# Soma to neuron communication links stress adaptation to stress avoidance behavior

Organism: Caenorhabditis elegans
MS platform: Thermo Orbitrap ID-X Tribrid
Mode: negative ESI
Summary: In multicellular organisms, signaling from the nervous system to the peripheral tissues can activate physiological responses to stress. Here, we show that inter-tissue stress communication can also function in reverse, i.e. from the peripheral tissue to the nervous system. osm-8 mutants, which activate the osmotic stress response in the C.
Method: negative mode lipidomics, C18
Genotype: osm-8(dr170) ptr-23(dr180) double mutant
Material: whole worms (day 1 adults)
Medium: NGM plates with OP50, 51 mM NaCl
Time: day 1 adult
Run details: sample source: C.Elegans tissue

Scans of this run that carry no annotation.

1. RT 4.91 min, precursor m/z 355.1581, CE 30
ProductMz: 59.0139,116.9283,174.9991,183.8981,355.1602
int: 523,709,353,417,1000

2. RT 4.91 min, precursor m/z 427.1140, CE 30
ProductMz: 59.0140,59.0194,200.0007,395.1258
int: 473,125,138,1000

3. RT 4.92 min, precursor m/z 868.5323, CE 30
ProductMz: 127.0941,253.2189
int: 624,1000

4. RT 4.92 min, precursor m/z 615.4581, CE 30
ProductMz: 82.8842,87.0090,122.1406,163.1935,255.2335,337.2372,374.3131,533.4573
int: 174,206,180,159,1000,407,189,385

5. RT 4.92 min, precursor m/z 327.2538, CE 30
ProductMz: 59.0139,87.0090,186.9158,327.2561
int: 1000,492,350,998

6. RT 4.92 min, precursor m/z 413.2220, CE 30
ProductMz: 59.0140,91.0347,308.1792,413.2182
int: 747,123,117,1000

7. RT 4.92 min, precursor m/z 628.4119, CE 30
ProductMz: 69.9989,72.0129,101.0333,143.0934,184.1800,255.2332,256.2398,266.1958,339.0602,628.4097
int: 353,294,256,280,317,585,296,289,305,1000

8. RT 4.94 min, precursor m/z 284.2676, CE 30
ProductMz: 74.0844,87.0081,130.0753,220.1532,238.1067,284.2653
int: 49,72,46,47,61,1000

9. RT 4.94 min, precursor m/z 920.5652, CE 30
ProductMz: 152.9965,168.0436,181.8419,224.0694,301.2176,303.2307,305.2489,317.2110,319.2283,530.9659
int: 151,167,79,112,246,378,1000,98,214,79

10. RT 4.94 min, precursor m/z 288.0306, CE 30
ProductMz: 59.0138,72.0601,87.0092,185.9628,203.9728,227.9740,228.9809
int: 1000,21,21,48,109,149,45

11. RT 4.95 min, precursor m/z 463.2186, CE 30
ProductMz: 59.0138,61.9885,113.0613,281.2496
int: 1000,525,422,897

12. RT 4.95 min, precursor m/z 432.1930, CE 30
ProductMz: 59.0138,64.9480,158.1887,160.9521,244.9763,255.2337,283.2634,306.6787,381.9041,432.1952
int: 816,732,540,550,718,1000,854,561,584,785

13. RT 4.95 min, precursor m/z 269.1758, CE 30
ProductMz: 269.1774,269.2131,269.2502,866.1405
int: 101,268,1000,46

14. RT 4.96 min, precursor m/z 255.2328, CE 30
ProductMz: 255.1615,255.2046,255.2329,255.2870,255.3031
int: 8,27,1000,5,6

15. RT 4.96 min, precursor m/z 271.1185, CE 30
ProductMz: 55.8979,59.0137,73.0297,82.1176,87.0088,161.1360,183.1037,271.1208
int: 382,491,374,334,709,338,418,1000

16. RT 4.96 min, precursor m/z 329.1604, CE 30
ProductMz: 59.0138,87.0091,143.0718,311.2218,329.1625
int: 1000,528,270,198,815

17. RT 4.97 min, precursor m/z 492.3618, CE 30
ProductMz: 53.3516,59.0138,61.9882,68.3518,88.1572,186.4619,284.2688
int: 95,1000,558,93,77,83,234

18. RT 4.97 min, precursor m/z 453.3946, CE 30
ProductMz: 57.0344,59.0140,61.9882,74.0332,166.0698,271.7116,421.1400,435.3851,453.3986
int: 125,166,127,99,105,98,191,122,1000

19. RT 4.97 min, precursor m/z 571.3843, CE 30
ProductMz: 61.9882,62.9417,106.9076,125.0189,281.2501,440.3627,485.0512
int: 505,489,472,487,1000,439,484

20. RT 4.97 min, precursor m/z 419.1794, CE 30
ProductMz: 57.0346,59.0140,97.0655,113.0610,255.2318,281.2491,337.2364,402.9416,419.1812
int: 293,1000,619,389,358,808,344,293,543

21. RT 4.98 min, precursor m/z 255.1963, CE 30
ProductMz: 255.1619,255.2019,255.2329,255.2868,255.3039
int: 8,34,1000,5,7

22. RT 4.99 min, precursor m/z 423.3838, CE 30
ProductMz: 213.2021,334.9605,423.3853
int: 26,22,1000

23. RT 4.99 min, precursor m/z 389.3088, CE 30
ProductMz: 59.0139,80.8794,87.0090,284.8198
int: 1000,64,99,56

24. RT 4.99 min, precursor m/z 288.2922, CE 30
ProductMz: 59.0138,185.9635,203.9734,227.9735,228.9794,237.7331,288.2924
int: 1000,63,95,130,51,22,235

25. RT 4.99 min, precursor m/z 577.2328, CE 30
ProductMz: 62.9461,95.9758,361.1332,493.1408,499.2844,533.4952,561.2000,577.2368
int: 134,121,229,516,157,173,1000,373

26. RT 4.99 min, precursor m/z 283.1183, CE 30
ProductMz: 83.0504
int: 1000

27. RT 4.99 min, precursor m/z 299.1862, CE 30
ProductMz: 59.0140,87.0087,90.9691,217.0034,299.1895
int: 647,544,251,776,1000

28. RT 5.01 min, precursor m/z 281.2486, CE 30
ProductMz: 281.1681,281.2486,281.3302
int: 6,1000,8

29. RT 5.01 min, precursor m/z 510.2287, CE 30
ProductMz: 59.0139,61.9879,281.2490,494.1430
int: 864,370,1000,494

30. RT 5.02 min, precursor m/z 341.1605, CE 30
ProductMz: 341.2339,341.3102,921.9868,1444.1230,2209.6038
int: 1000,626,323,308,434

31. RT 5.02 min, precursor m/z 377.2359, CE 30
ProductMz: 59.0140,60.0779,60.6365,78.3091,91.6841,167.6423,281.2483
int: 163,149,133,149,147,143,1000

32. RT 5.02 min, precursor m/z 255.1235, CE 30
ProductMz: 255.1615,255.2014,255.2329,255.2870,255.3030
int: 8,36,1000,6,7

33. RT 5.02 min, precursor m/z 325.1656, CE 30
ProductMz: 105.8697,281.2489,325.1642
int: 417,577,1000

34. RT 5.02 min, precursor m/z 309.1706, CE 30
ProductMz: 90.0190,112.7041
int: 1000,853

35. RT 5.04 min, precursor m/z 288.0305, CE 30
ProductMz: 51.9328,59.0138,67.0795,122.8984,185.9629,203.9729,219.2100,227.9736,228.9802,245.7206
int: 23,1000,25,24,48,117,27,166,45,24

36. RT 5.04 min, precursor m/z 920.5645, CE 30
ProductMz: 107.0872,152.9962,168.0433,224.0693,271.2058,301.2182,303.2335,304.2377,305.2489,315.1975,319.2286,503.0543
int: 82,107,141,82,141,219,176,91,1000,228,296,84

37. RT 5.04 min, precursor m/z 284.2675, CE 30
ProductMz: 57.0704,59.0141,80.0839,284.2674
int: 58,79,60,1000

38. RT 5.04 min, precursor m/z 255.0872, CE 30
ProductMz: 87.0086
int: 1000

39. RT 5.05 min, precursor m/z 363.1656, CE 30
ProductMz: 59.0138,281.2485,293.1131
int: 146,1000,37

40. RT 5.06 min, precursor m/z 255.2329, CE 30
ProductMz: 255.1616,255.2008,255.2328,255.2875,255.3031
int: 8,40,1000,6,7
